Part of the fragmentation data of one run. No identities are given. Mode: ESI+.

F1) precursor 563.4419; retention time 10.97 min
95.0179 20
95.0503 29
96.0210 14
107.0529 20
119.0539 22
121.0688 23
122.0763 19
135.0869 16
157.0777 15
158.0790 14
158.9399 28
159.0898 15
161.1086 25
175.1228 15
213.1459 20
224.1359 13
226.9340 19
282.2660 39
307.1917 287
308.1957 77
309.2094 19
560.1388 16
560.3985 14
560.5202 112
561.3962 25
561.4450 35
561.5272 20
563.4418 999

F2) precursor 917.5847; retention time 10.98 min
503.2429 113
504.2489 35
521.2499 69
522.2530 25
552.2710 132
553.2756 49
565.2451 108
566.2480 38
579.2601 381
580.2628 203
581.2663 62
606.2453 82
607.2556 261
608.2567 110
609.2584 34
638.2711 45
639.2829 718
640.2848 335
641.2880 65
799.5564 124
800.5615 73
858.5645 23
885.5574 481
886.5590 330
887.5678 96
917.5848 999

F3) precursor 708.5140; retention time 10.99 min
439.1982 149
440.2020 36
495.2621 754
496.2651 258
497.2714 47
551.3278 937
552.3306 375
553.3331 60
607.3911 999
608.3940 399
609.3969 87
663.4553 778
664.4584 359
665.4626 88

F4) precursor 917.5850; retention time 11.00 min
503.2436 98
521.2468 40
547.2282 31
552.2700 125
553.2780 62
565.2451 158
566.2490 80
579.2599 433
580.2611 234
581.2765 56
606.2500 101
607.2559 286
608.2515 128
609.2592 32
639.2817 759
640.2838 267
641.2864 52
643.2751 34
685.4399 41
686.4457 25
799.5557 92
800.5527 39
858.5737 36
859.5654 39
885.5585 390
886.5624 285
887.5562 54
917.5828 999

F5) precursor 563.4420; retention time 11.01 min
90.9436 60
95.0158 71
105.0406 28
107.0540 42
109.0698 39
119.0539 46
131.0562 35
133.0737 40
158.9377 76
159.0930 60
161.1081 90
187.1290 33
197.1146 48
199.1260 34
215.1600 34
226.9363 27
282.2668 70
285.2110 35
299.2921 46
307.1912 397
308.1968 116
327.3233 28
560.3835 43
560.5178 125
561.3997 43
561.4446 58
561.5319 39
563.4424 999

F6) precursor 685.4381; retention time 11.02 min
685.4379 999

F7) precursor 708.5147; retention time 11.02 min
439.1981 151
440.2012 33
495.2626 884
496.2669 276
497.2681 45
551.3270 980
552.3304 377
553.3339 64
607.3912 999
608.3943 407
609.3979 83
663.4548 780
664.4586 369
665.4614 85

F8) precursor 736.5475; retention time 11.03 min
74.0597 370
109.0690 20
147.0918 18
226.9316 17
276.2184 18
416.3092 183
417.3123 67
418.3233 18
465.2776 18
480.3080 306
481.3099 95
495.2698 36
551.3133 27
552.3218 19
607.3923 29
609.4172 18
614.5421 31
615.5491 46
630.5375 35
669.5395 92
670.5486 25
672.5559 254
673.5571 216
674.5544 52
694.4034 17
733.5410 21
734.5923 20
736.5554 999

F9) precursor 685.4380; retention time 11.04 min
685.4380 999

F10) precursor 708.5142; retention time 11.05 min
439.1981 160
440.2018 46
495.2632 843
496.2662 287
497.2681 44
551.3272 999
552.3321 343
553.3358 75
607.3918 932
608.3953 419
609.3975 79
663.4550 620
664.4589 309
665.4612 67

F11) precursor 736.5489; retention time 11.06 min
74.0597 94
123.0877 30
226.9341 20
255.2003 19
331.1738 43
374.2993 30
384.3649 22
416.3057 149
417.3132 38
418.3223 50
419.3325 21
480.3098 274
481.3081 81
614.5538 60
615.5679 22
630.5449 41
631.5522 20
669.5451 108
672.5603 267
673.5566 139
674.5634 22
721.5291 22
722.5333 20
733.5024 23
733.5474 24
733.5929 23
733.6324 28
736.5570 999

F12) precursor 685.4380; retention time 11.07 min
685.4376 999

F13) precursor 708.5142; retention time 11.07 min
439.1987 132
440.1989 36
495.2637 860
496.2662 268
497.2728 41
551.3256 999
552.3308 401
553.3343 66
607.3918 922
608.3943 347
609.3981 63
663.4541 634
664.4564 334
665.4600 92

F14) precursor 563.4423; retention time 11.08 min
93.0355 9
95.0163 81
105.0386 14
107.0558 16
119.0561 18
121.0717 16
123.0505 11
133.0736 13
135.0877 13
145.0740 10
147.0928 10
149.0701 45
157.0748 15
161.0718 17
173.1104 9
187.1249 10
285.2090 23
307.1909 285
308.1945 63
310.2957 10
560.5196 151
561.3552 10
561.3960 9
561.5214 37
563.4425 999

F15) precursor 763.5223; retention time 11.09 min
90.9429 45
95.0529 67
101.0386 999
102.0434 84
102.0958 191
108.0140 44
146.9587 53
147.0915 47
158.9398 58
161.1099 39
184.0512 64
226.9355 101
377.2215 45
383.3572 53
384.3639 34
559.5191 40
560.5251 45
707.5048 37
759.5694 45
759.6375 36
760.0687 55
760.5972 179
761.5995 176

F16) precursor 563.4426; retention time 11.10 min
93.0357 14
95.0159 95
95.0514 9
105.0374 17
107.0544 12
109.0712 9
119.0554 12
121.0709 18
123.0888 9
131.0578 13
133.0740 11
135.0895 14
145.0750 9
147.0916 9
149.0703 48
159.0923 16
161.0717 21
161.1080 8
187.1253 8
285.2077 21
307.1911 272
308.1940 56
309.2003 9
325.2041 12
559.5180 10
560.5203 240
561.5226 67
563.4421 999

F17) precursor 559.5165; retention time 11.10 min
93.0353 6
95.0156 36
95.0543 6
107.0547 9
109.0699 5
131.0579 5
149.0703 22
159.0934 7
161.0732 9
161.1059 7
163.0887 8
173.1095 7
189.1431 5
285.2046 8
307.1916 134
308.1918 9
559.5159 999

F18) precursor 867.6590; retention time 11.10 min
90.9427 5
99.0468 5
158.9394 12
329.1560 6
561.5432 5
563.4362 7
585.3931 12
591.2623 17
592.2630 12
796.5304 17
864.7271 6
865.7027 5
865.7443 6
867.6588 999

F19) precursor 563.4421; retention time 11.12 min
95.0159 84
107.0543 24
121.0728 16
131.0577 16
145.0750 17
149.0703 56
161.0707 19
163.0883 17
285.2078 15
307.1914 262
308.1946 67
559.5156 24
560.5190 506
561.5227 131
563.4420 999

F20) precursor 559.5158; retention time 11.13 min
95.0153 13
149.0706 8
307.1914 49
559.5155 999

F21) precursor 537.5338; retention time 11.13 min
281.2810 129
282.2653 999
283.2688 217
299.2933 182
300.2960 53
537.5345 32

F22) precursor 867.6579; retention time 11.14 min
559.5104 10
563.4327 8
732.6148 7
796.5307 12
797.5242 23
797.6516 8
864.7230 11
865.6563 10
865.7446 8
867.6577 999

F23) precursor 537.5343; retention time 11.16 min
281.2819 124
282.2657 999
283.2702 224
284.2747 30
299.2924 159

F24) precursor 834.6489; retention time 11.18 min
496.3230 6
830.6080 7
831.1149 10
831.6195 8
832.1282 5
834.6484 999

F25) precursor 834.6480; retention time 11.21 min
226.9323 8
496.3142 6
768.5994 6
830.6329 7
831.1130 19
831.6187 12
831.7137 5
832.6347 6
834.6480 999

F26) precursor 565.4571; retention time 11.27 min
90.9428 17
93.0347 21
107.0558 13
117.0433 14
119.0560 18
123.0906 19
145.0765 12
147.0907 11
158.9397 12
199.1267 10
226.9308 16
252.2527 13
264.2529 70
265.2602 13
282.2662 59
284.2792 22
289.0536 10
295.1292 13
299.2921 12
307.1909 68
309.2061 41
310.3072 14
327.3295 12
563.3749 17
563.4438 107
563.5486 14
563.5886 11
565.4589 999

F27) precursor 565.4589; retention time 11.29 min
106.0414 11
107.0559 19
121.0740 22
133.0789 10
135.0880 13
145.0768 10
147.0907 19
149.1086 28
150.1141 15
158.9387 12
173.1102 11
213.1449 12
226.9320 16
252.2482 12
264.2542 108
265.2581 29
282.2661 68
307.1934 38
308.1897 10
309.2081 58
310.2992 13
548.5510 13
549.5441 10
562.5978 12
563.3824 24
563.4477 82
565.4572 999

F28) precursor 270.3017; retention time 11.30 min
69.0330 23
83.0520 25
85.0664 22
93.0361 25
102.0961 34
103.0986 21
110.0308 21
133.0748 23
184.1828 54
186.2007 381
187.2044 59
226.2354 162
230.1202 27
268.2417 22
270.3011 999

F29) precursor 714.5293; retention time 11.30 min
111.0848 14
135.0899 14
147.0909 10
158.9434 14
177.1461 9
179.1183 8
189.1433 11
203.1575 10
226.9332 27
237.1510 8
243.1959 13
259.2270 9
323.2822 12
367.3292 18
369.3465 29
423.3610 10
428.3662 8
436.2145 15
573.4086 12
655.6108 8
697.5817 9
711.1649 8
711.4291 8
711.5258 14
711.5668 19
712.5759 12
712.6350 12
714.5271 999

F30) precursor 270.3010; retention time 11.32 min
100.0779 31
102.0959 91
184.1863 41
186.2001 330
187.2042 111
226.2355 145
227.2406 38
254.2308 34
268.2446 28
270.3015 999

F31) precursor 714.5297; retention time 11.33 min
84.9945 9
109.0706 19
115.0804 9
133.0727 15
147.0936 21
158.9370 10
161.1066 11
165.1428 8
173.1314 16
175.1229 12
226.9324 9
255.1930 11
347.2064 13
367.3239 24
369.3454 24
423.3549 12
428.3682 14
573.8992 11
647.5673 9
697.5807 14
698.5888 8
707.4646 9
711.4351 16
711.5781 29
712.5804 17
714.5282 999

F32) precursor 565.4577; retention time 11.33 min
90.9390 80
105.0383 71
133.0719 55
147.0923 56
149.0709 90
149.1052 130
158.9405 192
175.1232 70
187.1237 67
203.1687 52
226.9337 280
252.2492 49
264.2545 186
265.2586 55
282.2687 114
307.1895 443
309.2091 153
310.2972 56
311.2801 58
327.3278 116
381.1984 65
419.2695 64
562.4070 51
562.5220 55
563.3782 99
563.4365 272
563.5126 62
565.4584 999

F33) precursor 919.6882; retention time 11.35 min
179.1208 11
310.2706 12
351.1004 13
551.2772 37
552.2708 24
566.2005 17
583.2029 12
584.2044 19
593.2029 24
595.1989 14
625.2222 218
626.2294 70
627.2241 70
628.2187 18
638.2668 11
639.2737 31
642.2274 34
643.2312 154
644.2340 63
645.2321 52
646.2373 16
903.5274 23
904.5094 12
916.2025 15
917.4915 11
917.5557 28
917.6326 67
919.6888 999

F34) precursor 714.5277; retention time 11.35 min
107.0530 9
121.0713 8
149.1068 11
161.1102 13
175.1248 12
187.1323 9
226.9357 16
243.1924 11
285.2470 8
291.1866 15
316.1855 11
323.2790 19
331.1784 17
347.2135 13
369.3449 19
391.2384 8
428.3686 10
573.3932 18
573.8963 10
644.5613 17
645.5524 11
646.5471 9
675.0161 9
697.5656 12
711.5739 15
712.5771 15
712.6294 13
714.5276 999

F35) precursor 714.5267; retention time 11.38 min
109.0689 14
147.0909 14
161.1091 17
173.1305 15
215.1607 15
226.9339 23
241.1792 10
242.9079 12
255.1966 22
257.2071 12
291.1843 11
315.1767 14
323.2780 12
331.1843 13
347.2057 11
349.2624 17
370.3471 15
428.3654 11
577.5103 13
644.5526 32
645.5613 27
697.5890 14
711.4233 11
711.5780 12
711.6525 12
712.4775 11
712.5718 12
714.5275 999

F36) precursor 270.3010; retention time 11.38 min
71.0462 31
83.0523 26
85.0675 26
100.0808 34
102.0955 57
128.1172 26
184.1859 28
186.2001 374
187.2012 39
204.0361 24
226.2328 154
227.2362 31
230.1242 21
268.2522 33
270.3017 999

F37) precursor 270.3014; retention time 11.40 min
83.0497 26
102.0998 22
105.0390 22
184.1826 23
186.2005 230
187.2027 31
204.0436 21
226.2353 142
227.2370 59
230.1255 19
268.2488 21
270.3007 999

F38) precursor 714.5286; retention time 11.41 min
109.0708 20
111.0867 14
121.0716 17
173.1306 21
175.1246 18
187.1263 10
215.1559 10
255.1948 21
291.1821 19
309.1967 17
315.1895 11
335.1726 15
347.2051 11
367.3267 19
369.3470 29
375.2102 12
409.3824 14
423.3576 29
573.3955 15
589.4398 11
644.5587 19
697.5716 27
698.5767 27
699.5851 10
711.5806 15
712.5242 19
712.6558 11
714.5281 999

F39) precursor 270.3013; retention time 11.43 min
101.0828 26
102.0956 62
111.0826 23
114.0979 30
184.1811 65
186.1994 355
187.2050 39
226.2357 223
268.2507 37
270.3022 999

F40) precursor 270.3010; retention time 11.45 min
83.0489 25
100.0793 41
102.0959 27
184.1870 45
186.2011 393
187.2028 57
226.2360 228
227.1597 29
227.2385 41
230.2313 24
254.2310 40
256.2444 25
268.2510 23
270.3011 999

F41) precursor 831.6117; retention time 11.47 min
64.9411 123
226.9340 212
267.0752 150
433.3097 124
463.3154 108
607.3443 150
719.4723 335
720.4734 253
756.7372 100
771.5190 150
802.1245 111
827.6483 151
828.6738 242
829.6077 999
829.6898 233

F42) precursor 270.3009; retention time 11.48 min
102.0954 21
106.0552 40
114.0961 21
134.9594 18
142.1330 18
184.1840 20
186.1994 280
187.2031 24
204.0422 24
226.2349 106
227.2381 60
270.3002 999

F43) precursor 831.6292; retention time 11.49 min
146.9561 15
226.9312 24
247.1515 16
267.0677 19
268.0770 16
589.3379 15
719.4753 69
720.4705 43
721.4802 26
768.5948 16
800.5930 15
827.6720 15
827.7280 16
828.5571 15
828.6432 39
828.6938 29
829.4384 15
829.6102 91
830.1056 65
831.6202 999

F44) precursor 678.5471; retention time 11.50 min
136.0453 16
150.0609 22
158.9359 12
161.1113 19
175.1265 13
220.1469 27
226.9322 15
277.2220 13
331.2519 24
358.2972 168
359.3030 20
422.3004 401
423.3027 150
424.2939 31
614.5453 278
615.5510 152
664.5366 23
675.5136 36
676.2979 17
676.5524 21
678.5463 999

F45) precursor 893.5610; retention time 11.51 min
539.2395 999
540.2404 398
541.2456 73
583.2258 39
614.2480 36
615.2569 242
616.2626 74
617.2640 31
893.5598 231

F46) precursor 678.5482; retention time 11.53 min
109.0221 14
150.0643 32
158.9409 25
178.0944 13
220.1485 17
226.9349 13
279.1047 13
295.1360 15
331.2534 33
332.2584 15
341.2038 21
358.2985 122
359.3007 68
360.3151 26
383.3609 16
422.2986 363
423.3047 107
424.3042 20
425.3192 13
614.5491 304
615.5522 131
616.5468 36
675.5516 24
676.5361 17
678.5490 999

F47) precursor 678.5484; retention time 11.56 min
119.0556 21
136.0457 61
200.9375 23
331.2573 24
358.2998 95
359.3002 32
360.3085 29
371.3673 18
376.3040 20
383.3617 27
384.3604 28
422.2998 373
423.3015 105
424.3031 20
600.5287 18
611.4428 20
614.5506 225
615.5500 109
616.5477 23
675.5164 18
675.6008 23
678.5474 999

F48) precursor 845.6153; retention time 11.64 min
146.9585 10
187.0623 14
189.0698 13
207.0801 12
226.9355 10
235.0817 24
279.0716 85
280.0781 13
297.0849 63
298.0842 14
305.1619 16
561.3289 10
591.4051 14
621.3702 10
673.4684 49
674.4590 11
730.5111 11
733.4863 37
734.4944 17
741.5991 15
785.5922 35
786.5936 55
787.6014 26
825.7307 11
841.7104 14
842.6539 144
843.6608 157
845.6156 999

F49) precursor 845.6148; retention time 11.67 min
184.0519 12
187.0522 10
207.0805 25
217.0658 9
235.0784 22
279.0723 93
280.0758 28
297.0848 82
298.0864 16
305.1555 9
307.1764 8
618.4049 10
621.3495 13
673.4651 51
674.4716 10
675.4727 8
730.5226 16
733.4826 49
734.4858 19
741.6106 10
785.5962 87
786.5959 36
787.6087 15
841.6456 10
841.6922 15
842.6500 128
843.6559 108
845.6155 999

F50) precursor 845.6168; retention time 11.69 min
113.1012 10
207.0816 18
217.0717 11
235.0768 12
236.0832 16
255.1048 11
279.0732 141
280.0762 21
297.0844 105
298.0892 27
317.1594 10
561.3387 19
562.3284 14
618.3931 10
673.4661 38
674.4668 13
730.5259 16
733.4938 33
734.4938 23
735.5073 13
785.5959 84
786.6045 45
787.6027 25
841.6795 24
842.6528 136
843.5084 15
843.6547 97
845.6162 999

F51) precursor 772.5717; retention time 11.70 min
111.0845 16
115.0795 22
135.0900 18
147.9664 17
163.9823 44
173.1363 18
184.0535 38
226.9318 44
347.2490 20
371.2590 24
372.2544 19
377.2988 22
387.2615 16
389.2575 28
393.2933 19
430.9078 19
633.5144 18
634.5214 24
710.5270 20
731.4995 102
732.5069 37
755.6006 16
758.6532 19
768.5891 18
769.6091 119
769.7184 24
770.6225 72
772.5709 999

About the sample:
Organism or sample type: Sarcophyton glaucum
Instrument: maXis
Material: soft coral, dried
Setting: marine, 5-30 m depth
Method: C18 reverse phase, ESI positive, maXis
Extract: dichloromethane-methanol (1:1)
Project: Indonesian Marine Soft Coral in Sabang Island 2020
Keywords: Diterpenoid, Cembrane, Sabang Island
Accession: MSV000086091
